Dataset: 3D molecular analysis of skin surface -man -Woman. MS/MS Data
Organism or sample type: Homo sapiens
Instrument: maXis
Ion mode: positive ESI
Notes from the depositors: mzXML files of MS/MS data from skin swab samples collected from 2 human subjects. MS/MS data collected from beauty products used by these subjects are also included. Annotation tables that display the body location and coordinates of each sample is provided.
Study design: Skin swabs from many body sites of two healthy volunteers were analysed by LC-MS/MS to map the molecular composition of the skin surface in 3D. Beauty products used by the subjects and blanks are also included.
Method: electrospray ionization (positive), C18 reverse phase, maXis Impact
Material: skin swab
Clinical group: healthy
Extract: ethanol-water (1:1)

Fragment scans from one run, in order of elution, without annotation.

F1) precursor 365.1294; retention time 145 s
strong (>30%): 336.956 324.165 322.994 301.145 299.128 213.797 185.949 177.044 158.959 113.052

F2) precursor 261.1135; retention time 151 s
strong (>30%): 259.073 225.044 219.982 205.082 201.164 189.135
medium (5-30%): 164.046

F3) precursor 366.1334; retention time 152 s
strong (>30%): 366.137 333.153 333.106 323.864 322.076 306.143 265.099 262.016 167.114 150.007

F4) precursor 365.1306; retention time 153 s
strong (>30%): 365.133
medium (5-30%): 363.206 342.223 341.244 317.200 307.894 276.989 248.936 183.104 108.082

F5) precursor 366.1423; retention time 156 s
strong (>30%): 364.170 349.962 301.149 253.111 251.151 233.084 213.039 186.981 144.145 81.992

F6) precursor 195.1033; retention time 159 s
strong (>30%): 177.005 176.933 175.995 151.038 125.954 125.062

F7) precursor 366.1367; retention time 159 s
strong (>30%): 366.132 364.436 363.999 284.939 225.908 205.050 201.116 158.969 148.813
medium (5-30%): 359.245

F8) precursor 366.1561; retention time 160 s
strong (>30%): 333.138 253.057 227.046 225.101 198.884

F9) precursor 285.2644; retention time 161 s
strong (>30%): 283.149 268.264 247.137 244.995 239.857 225.029 199.016 135.117 113.065 95.058

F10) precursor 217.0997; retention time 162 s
strong (>30%): 217.101 201.111 200.118 183.099 171.068
medium (5-30%): 215.138 197.117 197.011 176.931 150.076

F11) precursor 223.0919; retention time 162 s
strong (>30%): 223.095 221.080 205.906 205.082 151.075 149.058 97.966
medium (5-30%): 95.089

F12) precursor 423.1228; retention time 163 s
strong (>30%): 291.091 124.056
medium (5-30%): 358.201 292.219 225.107 224.093 223.087 180.079 139.038 123.041

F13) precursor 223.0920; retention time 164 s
strong (>30%): 223.093 221.079 207.148 207.062 151.075 141.955 112.919 97.976
medium (5-30%): 138.017

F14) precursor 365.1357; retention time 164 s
strong (>30%): 365.140
medium (5-30%): 361.861 334.218 299.160 278.041 260.100 253.102 243.108 183.150 143.048

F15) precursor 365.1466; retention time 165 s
strong (>30%): 360.824 359.264 342.168 341.241 333.120 325.072 322.129 319.153 173.120 91.078

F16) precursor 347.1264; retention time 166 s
strong (>30%): 255.049 217.055 185.080 170.052 154.064 126.986
medium (5-30%): 234.078 193.039 186.088 153.048

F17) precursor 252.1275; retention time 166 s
strong (>30%): 243.008 230.001 226.018 216.940 209.054 193.972 191.061 141.086 139.076 132.990

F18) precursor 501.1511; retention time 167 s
strong (>30%): 501.156 261.169
medium (5-30%): 428.980 396.912 365.946 342.990 291.926 285.131 273.101 122.051

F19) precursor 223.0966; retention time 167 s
strong (>30%): 223.095 207.136 192.136 184.919 180.951 174.117 133.086 129.955 85.891
medium (5-30%): 197.070

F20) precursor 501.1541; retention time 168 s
strong (>30%): 501.159
medium (5-30%): 499.138 481.126 465.074 364.155 327.088 269.021 253.108 186.087 181.042

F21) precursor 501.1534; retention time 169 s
strong (>30%): 501.160
medium (5-30%): 499.174 498.134 485.186 402.735 383.116 291.049 283.148 158.974 107.968

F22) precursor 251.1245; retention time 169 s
strong (>30%): 251.126 249.107 234.145 207.067 195.041 192.986 184.048 179.100 134.978 128.116

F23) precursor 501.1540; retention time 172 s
strong (>30%): 501.159
medium (5-30%): 451.474 403.042 314.134 215.959 215.126 213.099 173.952 137.054 80.984

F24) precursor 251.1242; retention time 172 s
strong (>30%): 251.125 249.174 241.116
medium (5-30%): 234.136 205.087 203.807 179.042 145.897 133.063 99.985

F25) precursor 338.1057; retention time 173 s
strong (>30%): 277.105 274.046 194.055 137.053 107.064

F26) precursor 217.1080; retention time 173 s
strong (>30%): 195.948 194.943 193.955 175.947 146.084 107.054
medium (5-30%): 95.076

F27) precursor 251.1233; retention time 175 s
strong (>30%): 251.125
medium (5-30%): 233.081 231.125 216.068 213.038 209.126 204.054 196.110 193.072 98.971

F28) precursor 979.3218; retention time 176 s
strong (>30%): 501.158
medium (5-30%): 767.719 658.470 611.002 516.749 506.135 502.161 500.042 409.191 229.066

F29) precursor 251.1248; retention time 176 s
strong (>30%): 251.124
medium (5-30%): 249.117 203.074 184.048 183.902 150.002 139.038 125.051 121.059 109.100

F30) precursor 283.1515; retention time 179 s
strong (>30%): 283.151 281.133
medium (5-30%): 247.136 242.072 190.072 183.085 167.090 131.121 120.954 95.048

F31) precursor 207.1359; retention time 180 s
strong (>30%): 205.164 205.127 184.029 163.030 137.891 121.064

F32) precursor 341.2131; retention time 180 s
strong (>30%): 339.113 327.203 321.154 283.164 260.967 241.107 205.093 164.076 163.078 139.918

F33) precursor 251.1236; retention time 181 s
strong (>30%): 251.126
medium (5-30%): 249.146 249.110 231.113 219.006 202.063 201.040 185.087 179.055 124.915

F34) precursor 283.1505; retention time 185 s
strong (>30%): 283.150 281.135
medium (5-30%): 265.142 251.079 247.982 245.082 236.261 218.070 177.164 135.033

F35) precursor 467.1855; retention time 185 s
strong (>30%): 467.183 436.324
medium (5-30%): 428.741 337.113 265.147 257.088 250.149 243.086 195.082 151.035

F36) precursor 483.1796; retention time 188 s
strong (>30%): 483.185
medium (5-30%): 479.512 343.141 320.132 320.043 310.105 283.143 235.100 203.083 133.047

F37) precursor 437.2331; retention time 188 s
strong (>30%): 437.236 376.897 374.162 295.049 263.100 234.276 99.056
medium (5-30%): 179.103 170.138 141.024

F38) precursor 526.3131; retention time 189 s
strong (>30%): 396.140 364.102 327.092 295.173 283.151 267.153 219.106 169.127
medium (5-30%): 221.117 220.107

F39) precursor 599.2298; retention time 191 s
strong (>30%): 505.003 471.509 406.177 369.219 355.205 355.178 353.205 343.181 217.087 188.083

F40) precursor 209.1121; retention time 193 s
strong (>30%): 207.101 193.153 192.103 174.070 147.113 133.100 132.080 113.061 111.086 99.042

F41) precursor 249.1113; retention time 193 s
strong (>30%): 249.112 213.126
medium (5-30%): 229.156 218.085 208.100 207.148 178.082 157.065 142.061 135.050

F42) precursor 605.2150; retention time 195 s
strong (>30%): 605.220 603.207
medium (5-30%): 602.833 522.679 401.174 329.219 323.180 269.139 211.090 129.069

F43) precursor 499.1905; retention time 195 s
strong (>30%): 499.193 394.964 269.135 263.875 182.058 181.050
medium (5-30%): 400.983 283.088 151.052 112.999

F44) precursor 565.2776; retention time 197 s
strong (>30%): 565.282 563.175 563.164 563.145 562.215 531.687 439.223 365.200 365.145 325.160

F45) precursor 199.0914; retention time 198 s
strong (>30%): 199.094 185.111 183.167 179.109 158.961 156.074 128.949 109.065
medium (5-30%): 172.132 138.092

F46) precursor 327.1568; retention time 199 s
strong (>30%): 311.126 295.139 293.128 285.275 265.141 243.260 198.147 173.045 165.994 137.061

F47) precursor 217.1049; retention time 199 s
strong (>30%): 217.105 190.089 189.091 178.909 177.084 174.067 152.952 151.055 137.137 84.879

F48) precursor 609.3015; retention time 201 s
strong (>30%): 609.307 366.139 339.130 337.084 325.155 293.131 271.046 267.162 196.087 114.102

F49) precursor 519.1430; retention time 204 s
strong (>30%): 517.197 489.492 429.272 336.879 320.103 283.141 269.112 267.124 201.933 191.149

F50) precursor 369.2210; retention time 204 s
strong (>30%): 369.218 367.211 367.165 327.092 277.108 277.059 254.115 236.136 218.123 191.141

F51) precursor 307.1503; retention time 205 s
strong (>30%): 307.148 305.145 197.117
medium (5-30%): 305.099 291.155 289.141 287.789 247.130 239.056 131.078

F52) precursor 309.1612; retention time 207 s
strong (>30%): 309.164 307.148 294.185 227.992 213.114 199.042 197.112 194.069 189.119
medium (5-30%): 244.005

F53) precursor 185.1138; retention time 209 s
strong (>30%): 185.115
medium (5-30%): 168.018 166.844 163.116 155.940 146.099 142.952 98.971 91.051
weak (<5%): 167.121

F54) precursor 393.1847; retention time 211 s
strong (>30%): 393.188
medium (5-30%): 391.223 389.426 315.084 282.111 235.072 206.807 183.107 135.080 132.098

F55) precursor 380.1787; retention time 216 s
strong (>30%): 380.182 284.127 269.139 263.151 263.083 249.153 248.141 246.839 244.027 178.980

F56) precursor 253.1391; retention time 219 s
strong (>30%): 251.038 204.091 195.136 193.131 177.092 165.101 146.101 137.053 125.098 107.050

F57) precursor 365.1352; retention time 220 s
strong (>30%): 365.138
medium (5-30%): 363.218 363.138 303.152 235.130 199.101 180.087 157.105 153.080 108.998

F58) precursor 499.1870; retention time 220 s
strong (>30%): 496.199 415.167 325.097 295.148 279.170 210.065 154.059 152.050 149.099 116.071

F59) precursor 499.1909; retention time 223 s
strong (>30%): 499.195
medium (5-30%): 497.174 444.758 426.835 313.088 267.089 212.110 169.044 152.045 125.093

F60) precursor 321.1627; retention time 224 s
strong (>30%): 319.153 319.075 305.214 304.193 304.092 294.175 292.066 285.127 263.126 181.047

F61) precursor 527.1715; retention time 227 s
strong (>30%): 325.094 199.057 181.049 142.028 137.058
medium (5-30%): 420.702 412.148 233.072 185.077 139.039

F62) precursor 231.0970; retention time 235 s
strong (>30%): 231.095 229.096 215.077 213.088 211.160 202.094 193.130 108.894

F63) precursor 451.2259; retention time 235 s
strong (>30%): 451.220 449.253 449.222 362.353 305.134 297.231 293.093 266.133 239.010 152.064

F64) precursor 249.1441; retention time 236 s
strong (>30%): 249.142
medium (5-30%): 229.111 216.038 204.048 201.091 183.072 181.069 133.095 113.052 106.984

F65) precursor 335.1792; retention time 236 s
strong (>30%): 335.180 263.138 245.990 237.124 225.062 222.071 216.030 193.075 162.066 152.986

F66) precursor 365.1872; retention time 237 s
strong (>30%): 365.189 363.192 363.179 355.164 347.312 312.254 309.961 262.716 261.115 220.121

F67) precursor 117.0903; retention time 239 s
strong (>30%): 117.091
medium (5-30%): 117.274 117.020 116.536

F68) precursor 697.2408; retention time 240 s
strong (>30%): 660.888 655.078 616.159 557.180 422.503 391.754 367.211 279.130 205.016 162.073

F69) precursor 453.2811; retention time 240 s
strong (>30%): 453.279 451.267 451.230 435.248 339.207
medium (5-30%): 419.104 412.216 397.198 381.066 236.022

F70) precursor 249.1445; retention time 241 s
strong (>30%): 249.146
medium (5-30%): 240.085 228.277 194.058 189.086 177.020 168.992 151.043 135.053 114.973

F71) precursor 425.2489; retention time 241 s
strong (>30%): 423.246 388.138 381.143 377.190 341.130 321.169 289.144 273.074 264.098 229.153

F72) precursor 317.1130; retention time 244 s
strong (>30%): 317.111 315.164 299.212 279.156 257.087 251.085 250.089 170.995 150.063 149.070

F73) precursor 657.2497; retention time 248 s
strong (>30%): 641.281 415.257 378.212 362.213 343.098 325.088 184.072 182.056 181.050
medium (5-30%): 125.979

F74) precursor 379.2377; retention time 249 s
strong (>30%): 377.182 376.797 371.426 359.209 274.346 225.125 220.966 190.108 181.050 125.013

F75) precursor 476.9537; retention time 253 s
strong (>30%): 475.342 474.214 459.227 439.252 391.483 377.172 221.147 220.047 177.114 137.095

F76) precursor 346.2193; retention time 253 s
strong (>30%): 346.221 230.140
medium (5-30%): 316.018 289.127 242.115 201.114 179.785 179.084 174.076 105.039

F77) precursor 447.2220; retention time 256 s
strong (>30%): 445.238 438.718 431.217 413.256 383.175 315.098 267.167 239.090 211.094 80.950

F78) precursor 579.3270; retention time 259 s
strong (>30%): 577.337 565.319 474.777 441.925 406.241 340.102 309.044 258.081 232.132 191.064

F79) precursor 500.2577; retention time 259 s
strong (>30%): 463.230 409.702 393.170 321.165 269.024 265.134 191.125 163.149 161.094 150.991

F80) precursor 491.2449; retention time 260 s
strong (>30%): 475.276 405.195 295.018 261.147 256.080 228.028 225.113 181.052 175.100 172.900

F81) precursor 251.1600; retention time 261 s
strong (>30%): 251.162
medium (5-30%): 235.136 234.161 228.130 226.980 193.081 167.109 142.068 123.970 116.056

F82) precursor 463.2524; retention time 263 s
strong (>30%): 446.250 427.222 377.759 362.039 297.252 227.130 221.055 213.155 181.833 137.091

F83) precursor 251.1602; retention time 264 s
strong (>30%): 251.161
medium (5-30%): 249.144 249.110 233.147 220.100 206.856 204.063 169.881 167.106 127.979

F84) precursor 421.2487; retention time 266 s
strong (>30%): 421.252 419.237 419.208 405.191 400.704 381.058 380.247 305.207 293.185 291.144

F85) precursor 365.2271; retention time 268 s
strong (>30%): 363.207 349.227 330.234 324.268 251.161 233.074 213.137 203.097 167.074 163.834

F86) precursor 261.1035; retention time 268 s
strong (>30%): 254.303 250.118 245.163 205.087 164.086 156.911 150.977 128.114 126.135 77.875

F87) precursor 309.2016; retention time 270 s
strong (>30%): 307.184 266.039 250.890 235.980 223.146 211.022 196.174 177.061 143.109 121.108

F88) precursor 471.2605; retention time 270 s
strong (>30%): 471.257 261.111
medium (5-30%): 452.537 354.148 300.683 276.149 235.127 233.069 229.012 197.246

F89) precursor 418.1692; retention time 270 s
strong (>30%): 418.165 402.224 401.218 286.134 245.136 231.121
medium (5-30%): 401.139 288.144 272.102 227.129

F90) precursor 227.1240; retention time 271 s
strong (>30%): 227.125
medium (5-30%): 225.137 208.051 207.053 181.128 165.131 151.109 145.923 144.865 109.106

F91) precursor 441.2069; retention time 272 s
strong (>30%): 441.209 261.107
medium (5-30%): 405.223 398.230 337.114 330.152 320.153 242.004 211.097 111.082

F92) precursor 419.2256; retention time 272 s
strong (>30%): 402.218 401.216 399.247 383.212 262.119 245.137 227.119 213.911 209.092 171.123

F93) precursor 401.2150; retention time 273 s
strong (>30%): 401.219 381.163 369.189 317.867 296.134 227.124 217.031 199.106 197.111 97.103

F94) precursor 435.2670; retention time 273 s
strong (>30%): 435.272
medium (5-30%): 373.246 297.677 246.186 229.138 227.127 227.064 191.080 183.072 135.114

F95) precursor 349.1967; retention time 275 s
strong (>30%): 349.201
medium (5-30%): 347.187 334.138 333.167 327.726 294.246 283.158 267.202 252.162 162.096

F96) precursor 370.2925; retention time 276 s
strong (>30%): 370.290 261.108
medium (5-30%): 368.215 368.161 351.251 330.828 295.104 251.085 211.134 121.103

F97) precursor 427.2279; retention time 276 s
strong (>30%): 427.229 425.205 411.187 183.104 159.120 129.998
medium (5-30%): 391.184 259.144 223.125 119.046

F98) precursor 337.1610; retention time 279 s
strong (>30%): 301.197 253.143 251.126 235.145 228.991 188.870 167.073 158.100 151.070 128.067

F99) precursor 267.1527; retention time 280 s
strong (>30%): 265.140 250.137 249.149 231.058 206.126 179.193 178.108 148.949 137.130 106.973

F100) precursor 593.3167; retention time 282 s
strong (>30%): 591.354 591.320 591.283 590.333 545.520 495.281 441.841 391.203 351.191 279.196
